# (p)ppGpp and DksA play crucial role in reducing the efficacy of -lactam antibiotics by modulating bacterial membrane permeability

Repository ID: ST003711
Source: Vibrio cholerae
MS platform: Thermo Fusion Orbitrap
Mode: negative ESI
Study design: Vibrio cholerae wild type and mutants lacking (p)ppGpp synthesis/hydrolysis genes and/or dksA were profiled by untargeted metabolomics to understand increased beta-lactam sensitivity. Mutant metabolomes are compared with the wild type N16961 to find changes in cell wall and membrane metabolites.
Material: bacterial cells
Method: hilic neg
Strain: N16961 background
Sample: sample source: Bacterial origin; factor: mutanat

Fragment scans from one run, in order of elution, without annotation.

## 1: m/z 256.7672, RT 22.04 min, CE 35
  58.052   11.7%
  59.014   73.7%
  67.013   10.6%
  72.956   12.0%
  85.046   11.9%
  108.902   100.0%
  145.172   11.7%
  199.226   11.8%
  223.865   12.5%

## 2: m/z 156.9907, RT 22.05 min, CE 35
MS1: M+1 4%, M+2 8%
  59.014   100.0%

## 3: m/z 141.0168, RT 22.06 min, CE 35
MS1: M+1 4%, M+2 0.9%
  59.014   100.0%
  67.967   1.0%

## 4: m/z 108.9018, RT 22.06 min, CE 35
  50.990   94.5%
  59.082   91.7%
  60.014   100.0%
  61.028   92.3%

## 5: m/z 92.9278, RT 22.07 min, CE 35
  53.364   52.9%
  59.013   90.6%
  64.377   58.1%
  65.014   100.0%
  75.218   57.4%
  78.850   51.7%
  90.850   61.8%

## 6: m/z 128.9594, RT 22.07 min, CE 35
  60.662   87.0%
  65.370   74.2%
  66.245   79.8%
  71.716   69.4%
  76.269   66.2%
  80.677   78.8%
  80.905   69.7%
  84.235   69.6%
  92.653   100.0%
  95.066   68.3%
  98.856   66.2%
  126.708   76.0%

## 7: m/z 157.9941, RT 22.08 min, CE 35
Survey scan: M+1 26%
  51.251   1.4%
  52.122   1.7%
  59.014   100.0%
  59.274   1.7%
  60.017   32.0%
  64.760   1.5%
  78.317   1.5%
  102.458   1.7%
  109.582   1.5%
  117.711   1.7%

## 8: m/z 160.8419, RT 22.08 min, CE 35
  53.947   32.8%
  57.987   29.7%
  58.006   36.9%
  59.013   100.0%
  61.988   38.4%
  96.049   35.2%
  126.911   35.2%
  149.987   37.9%
  150.012   46.5%
  150.018   46.6%
  152.037   35.0%
  160.841   41.3%

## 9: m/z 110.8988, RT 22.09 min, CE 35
  65.664   94.9%
  71.928   78.3%
  75.477   85.8%
  76.332   80.2%
  85.404   100.0%

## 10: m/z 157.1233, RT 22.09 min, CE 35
  59.014   100.0%

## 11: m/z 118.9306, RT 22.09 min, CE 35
  59.014   100.0%

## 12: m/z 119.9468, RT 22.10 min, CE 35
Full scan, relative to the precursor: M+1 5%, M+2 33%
  59.014   100.0%
  60.017   7.0%

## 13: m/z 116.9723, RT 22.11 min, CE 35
  59.013   100.0%
  63.088   30.4%
  73.029   35.7%
  81.028   36.0%
  99.925   79.4%

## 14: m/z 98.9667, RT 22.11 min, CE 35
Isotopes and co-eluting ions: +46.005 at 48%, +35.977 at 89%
  56.233   43.2%
  56.298   38.9%
  60.565   35.2%
  60.993   100.0%
  88.468   39.6%
  94.583   37.2%

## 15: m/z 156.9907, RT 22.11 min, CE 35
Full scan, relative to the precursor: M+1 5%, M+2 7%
  59.014   100.0%

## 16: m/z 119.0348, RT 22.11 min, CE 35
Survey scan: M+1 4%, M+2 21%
  59.014   100.0%

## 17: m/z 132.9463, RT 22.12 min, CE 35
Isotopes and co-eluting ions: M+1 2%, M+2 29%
  53.332   27.8%
  55.452   21.9%
  57.654   24.7%
  58.794   22.6%
  59.013   100.0%
  65.638   22.2%
  79.794   23.7%
  97.488   23.6%

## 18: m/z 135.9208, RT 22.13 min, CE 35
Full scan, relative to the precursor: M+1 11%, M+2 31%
  57.085   14.2%
  61.988   100.0%
  101.078   17.2%
  107.953   15.9%
  129.865   20.3%

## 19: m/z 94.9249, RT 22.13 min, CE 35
  51.484   23.2%
  52.103   21.7%
  57.675   27.3%
  58.995   23.7%
  66.202   22.7%
  76.970   100.0%
  85.808   22.1%

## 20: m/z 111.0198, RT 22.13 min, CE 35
  51.353   100.0%
  51.585   85.2%
  60.538   89.9%
  72.134   89.7%
  76.203   96.0%
  84.736   81.7%
  99.576   84.7%

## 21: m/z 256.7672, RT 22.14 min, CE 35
  59.013   66.8%
  87.118   12.9%
  108.902   100.0%
  149.983   14.5%
  149.989   12.4%

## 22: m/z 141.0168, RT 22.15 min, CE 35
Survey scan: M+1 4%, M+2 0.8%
  59.014   100.0%

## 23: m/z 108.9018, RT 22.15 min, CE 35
  50.084   100.0%
  52.324   96.7%
  56.693   76.4%
  57.538   84.4%
  63.471   86.0%
  66.827   77.7%
  72.572   76.2%
  81.243   74.1%
  84.189   72.8%
  101.383   75.2%
  101.760   85.4%
  103.188   71.1%

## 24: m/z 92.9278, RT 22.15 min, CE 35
  55.221   53.5%
  59.013   100.0%
  62.762   56.5%
  65.014   90.7%
  65.746   53.8%
  72.500   53.6%
  79.783   53.3%
  81.463   60.4%
  81.715   52.0%
  85.100   56.8%

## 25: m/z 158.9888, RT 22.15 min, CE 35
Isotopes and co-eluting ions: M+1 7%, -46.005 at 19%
  59.014   100.0%
  60.017   3.2%
  60.993   1.7%
  61.018   5.7%
  101.923   1.5%

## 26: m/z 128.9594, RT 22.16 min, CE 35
  57.042   99.6%
  57.962   96.0%
  58.801   91.3%
  65.312   82.5%
  74.166   98.1%
  80.939   100.0%
  89.146   95.9%
  92.773   85.3%
  110.667   90.7%

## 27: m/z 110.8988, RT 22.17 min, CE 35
  54.951   89.3%
  55.083   91.2%
  60.532   86.9%
  74.766   82.5%
  86.663   89.9%
  91.024   91.7%
  92.139   100.0%

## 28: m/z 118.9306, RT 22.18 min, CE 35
  59.014   100.0%

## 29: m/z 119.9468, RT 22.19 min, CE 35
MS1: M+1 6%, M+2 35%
  59.014   100.0%
  60.017   7.0%

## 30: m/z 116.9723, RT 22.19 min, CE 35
  55.934   26.6%
  59.013   100.0%
  69.899   27.8%
  70.070   27.6%
  99.925   80.9%
